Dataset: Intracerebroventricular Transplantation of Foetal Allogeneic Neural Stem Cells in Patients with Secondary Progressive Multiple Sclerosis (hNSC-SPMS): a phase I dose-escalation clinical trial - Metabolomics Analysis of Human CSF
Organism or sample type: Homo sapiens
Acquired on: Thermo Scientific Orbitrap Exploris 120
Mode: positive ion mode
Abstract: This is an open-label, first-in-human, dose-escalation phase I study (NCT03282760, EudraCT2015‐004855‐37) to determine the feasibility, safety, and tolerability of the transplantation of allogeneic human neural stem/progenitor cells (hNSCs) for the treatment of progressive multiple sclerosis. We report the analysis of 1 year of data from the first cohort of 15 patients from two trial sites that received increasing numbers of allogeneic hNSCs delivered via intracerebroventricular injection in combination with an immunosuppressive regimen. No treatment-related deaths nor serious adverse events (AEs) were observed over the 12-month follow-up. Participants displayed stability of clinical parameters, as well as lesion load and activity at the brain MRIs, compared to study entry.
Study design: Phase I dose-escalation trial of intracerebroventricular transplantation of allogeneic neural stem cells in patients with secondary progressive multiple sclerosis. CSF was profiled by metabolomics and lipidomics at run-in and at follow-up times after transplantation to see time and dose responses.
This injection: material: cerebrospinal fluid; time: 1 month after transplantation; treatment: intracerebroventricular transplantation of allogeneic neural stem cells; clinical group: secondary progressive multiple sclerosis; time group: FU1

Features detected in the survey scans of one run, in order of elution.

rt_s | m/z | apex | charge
11 | 97.9690 | 7.7e4 | -
11 | 113.0295 | 7.1e4 | -
11 | 197.1172 | 5.5e4 | -
12 | 118.0864 | 7.5e5 | -
12 | 87.5057 | 7.9e4 | -
12 | 206.9380 | 5.3e4 | -
12 | 90.5070 | 4.4e5 | -
12 | 143.1067 | 6.2e4 | -
12 | 112.5196 | 5.2e4 | -
12 | 170.4880 | 6.3e4 | -
13 | 237.1849 | 5.0e4 | -
13 | 373.1047 | 5.6e4 | -
13 | 152.0706 | 5.5e4 | -
13 | 90.5070 | 4.5e5 | -
13 | 159.9645 | 6.2e4 | -
13 | 156.1019 | 4.7e4 | -
14 | 224.1281 | 5.3e4 | -
14 | 109.5243 | 5.3e4 | -
14 | 75.0998 | 6.8e4 | -
14 | 98.0162 | 1.1e5 | -
15 | 115.9642 | 1.7e5 | -
15 | 99.5144 | 1.0e5 | -
15 | 242.8806 | 5.4e4 | -
15 | 184.9855 | 4.2e5 | -
15 | 119.0295 | 1.6e5 | -
15 | 184.4854 | 5.3e4 | -
15 | 143.9589 | 8.5e4 | -
15 | 595.1559 | 6.1e4 | -
16 | 87.5053 | 6.4e4 | -
16 | 96.0095 | 5.0e4 | -
16 | 113.0295 | 7.2e4 | -
16 | 249.5928 | 5.2e4 | -
16 | 154.0443 | 4.8e4 | -
16 | 282.9104 | 1.3e5 | -
16 | 90.5071 | 4.2e5 | -
16 | 183.9822 | 4.7e4 | -
16 | 157.9885 | 4.7e4 | -
17 | 199.1693 | 5.1e4 | -
18 | 88.0043 | 7.8e4 | -
18 | 112.5196 | 5.1e4 | -
